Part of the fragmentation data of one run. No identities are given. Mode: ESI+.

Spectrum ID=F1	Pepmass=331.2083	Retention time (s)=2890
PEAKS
	98.985 | 18
	240.866 | 4
	258.877 | 23
	268.263 | 12
	269.266 | 84
	270.270 | 13
	284.856 | 7
	302.867 | 28
	303.868 | 3
	331.209 | 100

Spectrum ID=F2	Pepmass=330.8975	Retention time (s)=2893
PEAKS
	98.985 | 16
	258.877 | 17
	268.263 | 15
	269.267 | 100
	270.270 | 9
	284.856 | 6
	302.867 | 21

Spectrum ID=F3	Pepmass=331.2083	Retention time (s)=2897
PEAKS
	98.984 | 16
	240.866 | 3
	258.877 | 23
	268.263 | 12
	269.266 | 84
	270.269 | 12
	284.856 | 7
	302.867 | 25
	331.208 | 100

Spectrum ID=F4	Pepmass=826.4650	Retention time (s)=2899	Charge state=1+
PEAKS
	184.073 | 12
	248.238 | 12
	314.163 | 22
	315.166 | 30
	316.162 | 100
	344.171 | 6
	345.177 | 8
	346.173 | 10
	363.188 | 7
	364.185 | 25
	382.200 | 6
	515.919 | 6
	569.392 | 7
	570.390 | 41
	582.387 | 9
	599.401 | 6
	600.401 | 13

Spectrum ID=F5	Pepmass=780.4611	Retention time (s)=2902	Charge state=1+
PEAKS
	56.050 | 5
	59.050 | 3
	133.101 | 3
	184.074 | 3
	231.211 | 12
	241.915 | 3
	248.238 | 17
	249.241 | 5
	310.274 | 4
	314.164 | 29
	315.166 | 33
	316.162 | 100
	317.169 | 4
	335.158 | 11
	344.174 | 4
	345.176 | 5
	346.173 | 24
	362.182 | 3
	363.186 | 4
	364.183 | 17
	552.377 | 4
	569.389 | 13
	570.386 | 33
	582.389 | 5
	599.396 | 6
	600.401 | 9
	601.397 | 4
	640.846 | 3
	702.919 | 4
	716.721 | 3

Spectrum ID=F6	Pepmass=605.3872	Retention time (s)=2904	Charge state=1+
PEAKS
	59.050 | 2
	90.977 | 3
	202.010 | 1
	354.932 | 1
	366.779 | 1
	432.441 | 1
	605.386 | 100

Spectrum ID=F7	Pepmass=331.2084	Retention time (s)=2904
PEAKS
	98.985 | 16
	240.866 | 4
	258.877 | 23
	268.263 | 12
	269.267 | 81
	270.270 | 12
	284.856 | 7
	302.867 | 27
	331.209 | 100

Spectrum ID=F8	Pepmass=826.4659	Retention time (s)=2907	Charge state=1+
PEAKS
	59.050 | 4
	90.977 | 7
	184.073 | 9
	187.219 | 4
	205.140 | 4
	211.146 | 5
	231.211 | 7
	248.238 | 18
	289.150 | 4
	314.164 | 28
	315.165 | 33
	316.162 | 100
	317.168 | 5
	335.156 | 7
	346.172 | 26
	351.771 | 4
	363.187 | 6
	364.184 | 18
	417.696 | 4
	424.211 | 4
	502.455 | 5
	569.392 | 19
	570.389 | 29
	582.385 | 6
	599.399 | 9
	600.397 | 25

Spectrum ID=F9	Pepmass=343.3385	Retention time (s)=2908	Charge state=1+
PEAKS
	57.069 | 3
	59.030 | 3
	71.084 | 4
	73.046 | 6
	75.025 | 11
	75.030 | 5
	77.040 | 12
	77.045 | 4
	79.020 | 5
	83.084 | 3
	91.056 | 32
	91.062 | 7
	93.035 | 42
	93.042 | 9
	95.084 | 4
	97.100 | 6
	105.071 | 15
	111.115 | 5
	119.087 | 7
	133.102 | 4
	147.117 | 3
	161.133 | 3
	208.876 | 7
	240.231 | 3
	243.084 | 7
	270.876 | 10
	274.872 | 8
	282.243 | 100
	282.278 | 10
	283.246 | 8
	329.323 | 4
	333.247 | 6
	334.806 | 4

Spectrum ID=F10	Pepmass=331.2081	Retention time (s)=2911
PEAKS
	98.985 | 15
	240.866 | 4
	258.877 | 21
	268.263 | 12
	269.267 | 85
	270.270 | 13
	284.856 | 7
	302.867 | 25
	303.867 | 3
	331.209 | 100

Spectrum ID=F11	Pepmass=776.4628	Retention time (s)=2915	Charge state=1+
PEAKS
	184.074 | 9
	231.211 | 4
	248.237 | 11
	310.273 | 3
	312.166 | 100
	331.160 | 7
	342.176 | 16
	360.187 | 15
	378.199 | 4
	420.209 | 3
	566.391 | 29
	567.395 | 4
	578.393 | 4
	596.402 | 8

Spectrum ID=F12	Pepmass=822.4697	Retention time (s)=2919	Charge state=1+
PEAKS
	90.977 | 8
	184.073 | 5
	232.975 | 5
	248.237 | 9
	312.166 | 100
	342.177 | 28
	350.744 | 5
	360.188 | 26
	546.423 | 5
	566.391 | 38
	567.402 | 5
	578.391 | 9
	596.399 | 21

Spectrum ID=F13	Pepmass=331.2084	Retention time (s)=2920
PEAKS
	98.984 | 17
	240.866 | 5
	258.877 | 22
	268.263 | 13
	269.266 | 85
	270.270 | 11
	284.856 | 7
	302.866 | 29
	303.867 | 3
	331.209 | 100

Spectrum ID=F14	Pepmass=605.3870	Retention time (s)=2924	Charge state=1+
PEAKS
	57.070 | 1
	57.932 | 1
	59.050 | 2
	67.901 | 1
	90.977 | 3
	364.779 | 1
	368.779 | 1
	605.386 | 100

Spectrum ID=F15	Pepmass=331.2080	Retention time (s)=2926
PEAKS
	98.984 | 17
	240.866 | 4
	258.877 | 21
	268.263 | 13
	269.266 | 83
	270.270 | 12
	284.856 | 7
	302.867 | 24
	303.867 | 3
	331.209 | 100

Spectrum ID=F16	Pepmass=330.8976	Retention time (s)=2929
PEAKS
	98.984 | 19
	240.866 | 4
	258.877 | 18
	268.263 | 15
	269.267 | 100
	270.270 | 9
	284.856 | 6
	302.867 | 21

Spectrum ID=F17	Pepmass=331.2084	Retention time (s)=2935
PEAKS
	98.984 | 17
	240.865 | 4
	258.877 | 23
	268.263 | 13
	269.267 | 83
	270.270 | 12
	284.856 | 6
	302.867 | 26
	303.868 | 3
	331.209 | 100

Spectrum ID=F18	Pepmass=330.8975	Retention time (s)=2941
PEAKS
	98.985 | 15
	240.866 | 3
	258.877 | 19
	268.263 | 16
	269.267 | 100
	270.270 | 10
	284.856 | 7
	302.867 | 23

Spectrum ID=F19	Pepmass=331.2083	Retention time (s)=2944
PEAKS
	98.985 | 15
	240.866 | 4
	258.877 | 21
	268.263 | 13
	269.267 | 85
	270.270 | 12
	284.856 | 6
	302.867 | 25
	331.209 | 100

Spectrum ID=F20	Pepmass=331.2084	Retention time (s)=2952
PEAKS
	98.985 | 16
	240.866 | 4
	258.877 | 20
	268.263 | 13
	269.267 | 83
	270.270 | 12
	284.856 | 7
	302.867 | 26
	331.209 | 100

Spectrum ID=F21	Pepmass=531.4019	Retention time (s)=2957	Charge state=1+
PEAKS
	63.010 | 1
	66.881 | 3
	66.885 | 4
	90.977 | 2
	95.086 | 1
	163.148 | 1
	255.196 | 4
	277.177 | 2
	311.258 | 17
	311.808 | 1
	312.259 | 1
	333.240 | 4
	334.806 | 1
	336.804 | 5
	360.787 | 2
	362.783 | 6
	531.400 | 100

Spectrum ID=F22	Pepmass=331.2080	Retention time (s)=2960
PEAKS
	98.985 | 17
	240.866 | 5
	258.877 | 22
	268.263 | 12
	269.267 | 80
	270.270 | 12
	284.856 | 8
	302.867 | 27
	303.867 | 2
	331.209 | 100

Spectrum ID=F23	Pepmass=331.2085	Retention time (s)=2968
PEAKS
	98.985 | 17
	240.866 | 3
	258.877 | 19
	268.263 | 13
	269.267 | 83
	270.270 | 12
	284.856 | 7
	302.867 | 24
	331.209 | 100

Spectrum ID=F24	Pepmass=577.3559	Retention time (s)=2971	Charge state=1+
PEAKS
	59.050 | 3
	67.068 | 11
	84.878 | 1
	90.977 | 3
	241.180 | 1
	272.871 | 6
	299.062 | 1
	319.230 | 1
	364.777 | 1
	401.831 | 1
	497.274 | 5
	505.328 | 2
	577.352 | 100

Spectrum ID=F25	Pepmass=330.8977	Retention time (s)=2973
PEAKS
	98.984 | 16
	258.877 | 17
	268.263 | 15
	269.267 | 100
	270.270 | 9
	284.856 | 6
	302.867 | 20

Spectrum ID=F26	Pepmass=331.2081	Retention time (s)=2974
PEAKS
	98.985 | 15
	240.866 | 4
	258.877 | 25
	268.263 | 13
	269.267 | 88
	270.270 | 12
	284.856 | 7
	302.867 | 26
	303.868 | 3
	331.209 | 100

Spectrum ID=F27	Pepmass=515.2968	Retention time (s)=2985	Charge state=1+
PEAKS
	59.050 | 19
	69.070 | 3
	81.070 | 4
	83.086 | 4
	90.977 | 16
	117.091 | 4
	123.041 | 4
	150.064 | 5
	176.992 | 12
	179.067 | 9
	179.104 | 4
	195.098 | 3
	250.252 | 5
	262.227 | 4
	262.253 | 100
	280.264 | 19
	300.169 | 3
	311.196 | 4
	325.176 | 8
	325.211 | 3
	334.803 | 10
	353.206 | 11
	354.212 | 18
	355.219 | 13
	360.782 | 10
	369.200 | 14
	371.215 | 10
	397.233 | 4
	465.296 | 4
	467.313 | 4
	471.284 | 18
	472.284 | 5
	481.289 | 27
	487.312 | 3
	497.295 | 15

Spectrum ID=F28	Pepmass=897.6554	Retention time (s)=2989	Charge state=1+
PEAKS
	95.086 | 5
	179.104 | 10
	213.089 | 6
	298.154 | 14
	449.303 | 22
	450.306 | 13
	451.318 | 52
	452.320 | 21
	453.334 | 100
	454.337 | 14
	467.309 | 25
	468.312 | 12
	469.329 | 12

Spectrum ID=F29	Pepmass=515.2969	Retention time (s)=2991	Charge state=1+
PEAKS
	59.050 | 15
	90.977 | 8
	93.031 | 8
	123.042 | 15
	149.057 | 14
	150.029 | 8
	150.065 | 20
	179.068 | 35
	179.104 | 27
	195.099 | 23
	262.253 | 60
	300.170 | 11
	311.196 | 19
	325.177 | 33
	325.214 | 16
	332.195 | 8
	339.230 | 9
	343.187 | 9
	353.209 | 23
	354.212 | 45
	355.223 | 40
	369.205 | 38
	371.219 | 42
	381.239 | 9
	397.232 | 15
	439.244 | 8
	451.316 | 9
	464.286 | 12
	465.299 | 30
	467.311 | 19
	469.298 | 9
	481.291 | 100
	482.294 | 15
	483.314 | 20
	487.311 | 8
	497.293 | 33

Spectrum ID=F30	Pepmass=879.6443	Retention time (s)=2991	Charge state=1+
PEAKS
	213.089 | 5
	298.153 | 11
	435.326 | 34
	449.302 | 52
	450.307 | 16
	451.318 | 100
	452.322 | 11
	453.334 | 15
	467.308 | 39
	468.318 | 5
	517.321 | 9
	583.265 | 5

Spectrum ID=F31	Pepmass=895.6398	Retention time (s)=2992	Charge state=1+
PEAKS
	81.070 | 4
	95.086 | 3
	109.101 | 7
	179.104 | 11
	213.088 | 9
	298.153 | 21
	324.206 | 5
	339.193 | 4
	435.332 | 7
	449.302 | 63
	450.306 | 19
	451.318 | 100
	452.323 | 11
	465.298 | 18
	466.303 | 6
	467.306 | 36
	468.310 | 6
	483.304 | 4
	517.318 | 8
	518.322 | 3

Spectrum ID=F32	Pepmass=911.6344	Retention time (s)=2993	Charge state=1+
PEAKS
	179.104 | 40
	213.089 | 17
	298.154 | 50
	299.160 | 3
	324.206 | 7
	339.192 | 6
	435.288 | 8
	449.303 | 100
	450.307 | 21
	451.319 | 31
	453.333 | 6
	465.297 | 44
	466.301 | 13
	467.309 | 96
	468.316 | 10
	483.302 | 18
	576.795 | 3
	577.295 | 3
	577.791 | 7
	911.629 | 10

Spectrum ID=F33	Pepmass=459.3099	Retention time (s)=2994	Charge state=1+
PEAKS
	69.071 | 91
	71.050 | 21
	81.070 | 52
	83.086 | 21
	85.065 | 70
	93.070 | 44
	95.086 | 73
	99.044 | 59
	105.070 | 25
	107.086 | 60
	109.065 | 22
	109.101 | 100
	111.081 | 59
	119.086 | 35
	121.102 | 53
	123.117 | 29
	133.101 | 37
	135.080 | 26
	135.117 | 22
	137.096 | 29
	147.116 | 31
	149.096 | 29
	149.132 | 32
	159.117 | 25
	161.096 | 30
	163.112 | 24
	173.133 | 23
	175.112 | 21
	177.091 | 19
	203.107 | 23
	213.127 | 19
	359.169 | 20
	407.296 | 20
	423.290 | 33
	441.300 | 63
	442.306 | 21

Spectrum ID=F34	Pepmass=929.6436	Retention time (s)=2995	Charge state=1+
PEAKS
	179.104 | 100
	180.108 | 6
	181.084 | 12
	213.089 | 6
	266.982 | 7
	298.154 | 40
	299.159 | 6
	300.170 | 15
	352.276 | 5
	353.210 | 28
	449.303 | 31
	450.310 | 23
	451.318 | 49
	452.324 | 6
	453.334 | 48
	454.338 | 6
	465.298 | 61
	466.302 | 28
	467.311 | 66
	468.313 | 25
	469.327 | 27
	483.304 | 37
	484.307 | 23
	485.324 | 36
	499.304 | 11
	569.292 | 6
	577.794 | 6
	578.791 | 13
	579.291 | 13
	594.740 | 5
	595.243 | 12
	595.740 | 6
	603.742 | 5
	648.234 | 5
	671.745 | 13
	672.747 | 10

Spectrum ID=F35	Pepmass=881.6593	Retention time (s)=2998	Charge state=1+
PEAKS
	109.101 | 3
	179.105 | 4
	213.089 | 3
	298.154 | 4
	300.170 | 3
	435.324 | 15
	436.327 | 10
	449.303 | 12
	450.306 | 11
	451.318 | 67
	452.321 | 29
	453.333 | 100
	454.337 | 14
	467.309 | 14
	468.309 | 10
	469.327 | 11
	517.320 | 6
	518.322 | 3

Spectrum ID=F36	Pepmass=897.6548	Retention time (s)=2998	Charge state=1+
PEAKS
	179.104 | 11
	213.088 | 5
	298.154 | 11
	435.324 | 4
	449.302 | 24
	450.306 | 12
	451.318 | 53
	452.321 | 21
	453.333 | 100
	454.337 | 13
	465.297 | 3
	467.309 | 27
	468.308 | 8
	469.328 | 9

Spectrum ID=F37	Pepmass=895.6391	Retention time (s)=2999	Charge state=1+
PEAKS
	81.070 | 4
	95.086 | 6
	109.101 | 4
	179.104 | 13
	213.088 | 10
	298.154 | 18
	324.206 | 3
	339.194 | 3
	381.352 | 4
	435.332 | 6
	449.303 | 60
	450.307 | 18
	451.318 | 100
	452.321 | 10
	465.298 | 20
	466.300 | 3
	467.307 | 35
	468.315 | 5
	483.305 | 8
	517.319 | 6

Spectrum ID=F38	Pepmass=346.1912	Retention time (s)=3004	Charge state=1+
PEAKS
	57.071 | 4
	69.070 | 4
	81.070 | 3
	83.086 | 4
	95.086 | 5
	97.102 | 4
	208.876 | 3
	210.873 | 4
	212.871 | 6
	229.106 | 3
	255.156 | 8
	266.247 | 11
	270.877 | 5
	272.873 | 4
	273.167 | 6
	274.872 | 7
	284.258 | 100
	285.261 | 29
	287.147 | 6
	338.800 | 5
	343.160 | 3
	346.192 | 30

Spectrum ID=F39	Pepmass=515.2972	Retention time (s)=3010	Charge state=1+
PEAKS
	59.050 | 11
	90.977 | 5
	95.086 | 3
	176.992 | 5
	179.068 | 3
	179.103 | 3
	250.252 | 9
	260.238 | 15
	262.253 | 100
	280.263 | 13
	334.803 | 5
	354.210 | 7
	355.220 | 7
	371.217 | 7
	465.291 | 6
	471.288 | 10
	472.283 | 6
	481.289 | 12
	497.296 | 3

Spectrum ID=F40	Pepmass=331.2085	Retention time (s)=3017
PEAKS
	98.985 | 17
	240.867 | 4
	258.877 | 22
	268.263 | 13
	269.267 | 80
	270.270 | 12
	284.856 | 7
	302.867 | 26
	303.867 | 3
	331.209 | 100

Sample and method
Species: Bathymodiolus puteoserpentis
Acquired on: Q Exactive
Preparation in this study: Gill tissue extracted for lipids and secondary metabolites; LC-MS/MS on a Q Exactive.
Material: gill tissue
Project: Bathymodiolus comp
MassIVE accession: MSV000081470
